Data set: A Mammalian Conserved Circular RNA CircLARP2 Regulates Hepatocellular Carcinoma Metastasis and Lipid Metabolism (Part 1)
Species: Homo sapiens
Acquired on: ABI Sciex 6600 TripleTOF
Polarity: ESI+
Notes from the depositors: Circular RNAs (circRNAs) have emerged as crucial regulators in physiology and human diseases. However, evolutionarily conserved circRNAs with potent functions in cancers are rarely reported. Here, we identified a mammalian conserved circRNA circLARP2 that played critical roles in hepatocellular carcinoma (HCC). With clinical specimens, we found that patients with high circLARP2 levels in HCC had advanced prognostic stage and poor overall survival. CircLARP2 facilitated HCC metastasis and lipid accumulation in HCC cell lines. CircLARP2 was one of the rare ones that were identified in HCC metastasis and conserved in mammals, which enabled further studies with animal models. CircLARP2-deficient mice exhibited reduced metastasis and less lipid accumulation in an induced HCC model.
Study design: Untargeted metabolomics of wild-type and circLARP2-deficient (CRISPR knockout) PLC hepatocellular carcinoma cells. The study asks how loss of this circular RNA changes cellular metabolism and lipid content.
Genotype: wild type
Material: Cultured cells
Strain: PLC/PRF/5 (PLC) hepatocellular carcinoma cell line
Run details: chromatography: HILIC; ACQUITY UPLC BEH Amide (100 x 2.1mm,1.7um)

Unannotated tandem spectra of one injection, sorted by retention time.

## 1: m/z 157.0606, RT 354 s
[
55.0403	55
81.0443	226
82.0493	1000
83.0618	792
84.0676	83
94.0480	55
96.0537	55
96.0633	83
97.0575	138
111.0543	863
111.0750	109
]

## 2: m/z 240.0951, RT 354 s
[
70.0634	1000
74.0568	1000
123.0565	1000
240.0933	1000
]

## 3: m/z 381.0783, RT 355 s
[
70.0623	500
152.0296	500
164.9302	500
179.9981	500
232.9874	500
238.0726	500
263.0555	500
263.9748	500
284.0812	1000
308.0844	500
308.0943	1000
321.1746	500
]

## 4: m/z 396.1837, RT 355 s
[
183.0272	400
189.0164	600
232.9724	400
232.9874	200
251.0057	200
254.1098	400
278.1089	400
293.1575	800
294.1352	200
294.1592	200
297.1021	200
307.1306	200
321.1393	200
321.1671	400
322.1298	200
325.1456	1000
339.1562	800
339.1898	400
351.1518	200
378.1638	200
379.1454	200
]

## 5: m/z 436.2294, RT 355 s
[
70.0611	200
70.0681	400
77.0344	200
91.0537	200
112.0844	400
120.0740	800
133.0584	400
157.1029	400
164.0219	200
176.0384	400
185.0938	200
190.0940	200
200.1093	200
217.1368	200
230.1136	400
243.1513	200
245.1252	400
254.1300	200
254.1837	400
255.1480	200
259.1387	200
262.1651	200
264.1346	200
272.1351	600
279.1245	200
280.1326	200
286.2644	200
287.1329	800
287.1519	1000
304.1653	600
304.1751	200
361.1867	400
365.1769	400
400.2229	400
419.1964	400
419.2337	400
]

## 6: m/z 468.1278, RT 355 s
[
62.9773	50
120.0063	150
120.0124	50
164.0291	1000
238.9993	150
283.0188	100
309.0891	50
327.0818	578
333.9976	50
336.0012	150
336.0115	200
349.0720	100
349.0877	50
424.0814	50
468.1279	150
]

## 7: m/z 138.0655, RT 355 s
[
96.0633	1000
]

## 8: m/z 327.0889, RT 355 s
[
117.9829	115
118.9955	115
141.9789	1000
151.0920	115
176.0533	115
176.0589	230
238.9885	115
239.0037	115
309.0792	115
327.0921	230
]

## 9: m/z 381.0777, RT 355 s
[
129.0912	500
232.9896	1000
263.0578	500
263.0829	500
284.0718	500
306.1095	500
308.0918	500
]

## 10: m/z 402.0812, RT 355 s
[
62.9807	80
103.0575	80
120.0032	398
122.0733	159
164.0291	1000
164.0507	80
175.1112	80
175.1279	80
200.1451	80
251.0992	80
261.0378	80
261.0605	80
261.0901	80
281.1614	80
283.1229	80
305.0630	159
305.0728	80
]

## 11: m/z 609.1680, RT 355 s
[
120.0001	50
164.0327	100
305.0630	100
305.0925	50
305.1170	50
327.0489	50
327.0768	250
327.0921	100
327.1175	50
367.1910	50
380.0271	50
380.0627	50
413.1677	50
424.0525	150
424.0670	100
433.0208	100
446.0776	100
466.6849	50
468.1189	1000
477.0756	50
478.1044	50
480.1653	100
480.1960	100
490.0724	50
490.1160	50
490.1346	50
521.0743	100
521.0903	50
565.0877	50
565.1144	50
565.2113	50
582.2354	50
591.2897	50
609.1708	249
]

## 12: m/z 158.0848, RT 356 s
[
44.0486	333
55.0528	333
70.0623	333
72.0797	667
82.0494	667
83.0516	333
83.0619	667
84.0664	333
84.0883	1000
96.0551	333
112.0607	667
112.0711	333
]

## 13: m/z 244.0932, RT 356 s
[
57.0570	67
72.0821	1000
]

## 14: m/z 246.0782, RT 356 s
[
62.9785	500
86.0936	500
87.0218	1000
97.0493	1000
98.0541	500
109.0451	500
113.0416	500
114.0719	1000
119.9941	500
120.0064	500
126.0772	500
144.0629	500
151.0472	500
164.0274	1000
200.0936	1000
200.1095	500
]

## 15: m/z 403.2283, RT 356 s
[
115.0796	158
119.9987	158
132.0797	316
132.0894	316
139.0755	158
158.0856	158
160.0404	316
164.0220	316
164.0382	316
165.0278	316
175.1169	316
180.0058	316
181.1086	158
200.1294	158
257.1521	316
257.1882	158
262.0812	316
272.1099	158
286.1339	158
286.1529	316
304.1607	1000
305.1074	158
330.0802	158
]

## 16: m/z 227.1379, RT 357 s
[
84.0780	1000
183.0768	77
]

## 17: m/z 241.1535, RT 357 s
[
58.0634	1000
70.0670	500
84.0831	1000
86.0909	250
98.9663	250
104.1030	1000
104.9981	250
128.1049	1000
136.9986	500
166.0602	750
196.0945	1000
]

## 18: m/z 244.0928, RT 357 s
[
42.0343	43
44.0486	43
70.0658	87
72.0785	1000
]

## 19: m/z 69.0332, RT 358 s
[
41.0426	1000
]

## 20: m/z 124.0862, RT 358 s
[
42.0307	1000
56.0446	1000
81.0456	1000
83.0554	1000
97.0742	1000
107.0658	1000
]

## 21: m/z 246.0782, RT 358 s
[
60.0786	500
61.0080	500
70.0635	500
84.0754	500
84.0844	500
85.0341	1000
87.0230	500
97.0451	500
97.0534	500
98.0499	500
98.0596	500
104.9880	500
109.0524	500
113.0415	500
119.9924	1000
120.0017	1000
126.0708	500
133.0325	1000
144.0678	500
151.0627	500
164.0219	500
]

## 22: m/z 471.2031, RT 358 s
[
70.0682	402
123.0549	603
128.9603	201
143.0290	201
144.0746	201
169.0906	201
225.0725	201
226.0708	201
238.0835	402
240.1391	402
243.0944	402
248.0181	201
251.0881	201
304.9894	201
320.9959	201
329.1692	201
333.1431	201
340.0886	201
349.0327	201
351.1466	804
351.1677	804
351.1835	402
358.1141	1000
358.1461	402
382.1943	201
]

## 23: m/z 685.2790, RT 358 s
[
179.9982	35
263.1468	139
305.0876	35
430.0666	35
430.0783	70
430.1133	35
446.0865	35
598.2466	35
607.2717	104
607.3063	104
607.3271	70
607.3514	35
625.0818	35
641.2514	70
641.2692	104
641.3403	70
643.2777	35
685.2814	1000
]

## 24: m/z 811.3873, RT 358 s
[
164.0327	39
685.3071	39
727.3622	39
767.3183	39
808.8861	39
811.3939	1000
]

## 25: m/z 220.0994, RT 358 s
[
56.0478	500
57.0325	250
58.0634	250
61.0102	750
72.0344	250
84.0779	500
89.0402	1000
89.0482	1000
98.0443	250
100.0779	250
128.0683	250
130.0686	500
130.0782	250
132.0747	250
132.0860	500
145.1036	250
154.0880	250
]

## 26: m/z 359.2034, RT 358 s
[
84.0547	500
114.0643	1000
116.0464	500
116.0630	500
157.9512	500
158.0926	1000
175.1075	500
175.1242	500
185.0881	500
198.0948	500
227.1136	500
229.1171	1000
236.1447	500
]

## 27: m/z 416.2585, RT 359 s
[
70.0611	1000
128.9492	333
131.0770	333
141.0962	333
157.1012	667
161.0855	333
183.1414	333
197.0934	333
225.1631	667
225.1821	333
247.9384	333
258.1422	333
260.1645	333
282.1944	333
371.2331	333
399.2313	1000
399.2565	667
416.2583	1000
]

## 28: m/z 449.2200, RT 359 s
[
126.0455	500
126.0566	1000
128.9524	500
144.9208	500
187.1105	1000
200.1332	500
212.0728	500
229.1129	500
246.1317	500
305.0606	500
405.1436	500
449.2202	500
]

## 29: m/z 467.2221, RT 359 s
[
112.0814	121
130.0446	241
136.0692	121
136.0806	121
140.0782	121
175.1186	121
251.1082	121
286.1313	121
304.1654	770
321.1419	241
321.1621	241
414.1852	121
419.1792	121
419.2108	121
437.1919	121
449.2202	241
467.2255	1000
]

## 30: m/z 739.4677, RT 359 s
[
355.2373	43
357.2238	43
357.2451	174
357.2743	43
567.3817	87
721.4167	43
721.4734	130
739.4638	1000
]

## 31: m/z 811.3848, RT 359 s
[
164.0291	39
446.1073	39
556.9797	39
588.1332	39
729.2166	39
739.4791	39
751.0605	39
808.8581	78
811.3939	1000
]

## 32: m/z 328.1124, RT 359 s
[
103.0476	59
150.0679	649
195.4634	59
196.0690	1000
]

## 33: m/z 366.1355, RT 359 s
[
126.0504	171
138.0516	1000
144.0645	171
168.0672	343
203.0423	171
]

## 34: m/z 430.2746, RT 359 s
[
70.0647	333
104.0629	333
112.0845	333
120.0064	333
157.1083	667
158.0856	333
164.0274	1000
185.0691	333
211.1613	667
239.1430	333
256.1750	333
289.0699	333
298.0671	333
327.2524	333
413.2308	333
413.2509	667
422.0989	667
422.1134	667
]

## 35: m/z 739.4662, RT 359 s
[
357.2374	500
357.2666	500
721.4210	500
721.4587	1000
721.4852	500
]

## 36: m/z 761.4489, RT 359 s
[
184.0669	88
672.3361	88
761.4445	1000
]

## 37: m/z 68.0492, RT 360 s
[
41.0372	1000
68.0468	1000
]

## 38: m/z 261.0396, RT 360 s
[
69.0695	45
84.0431	654
86.0974	1000
114.0582	45
130.0493	75
132.1102	75
142.0442	45
164.0237	60
198.1007	45
198.1145	129
]

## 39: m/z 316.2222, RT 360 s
[
84.0444	333
100.0736	1000
112.1067	333
128.0666	333
144.1015	333
171.1433	667
200.1232	333
]

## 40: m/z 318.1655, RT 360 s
[
86.0987	1000
119.9939	333
]
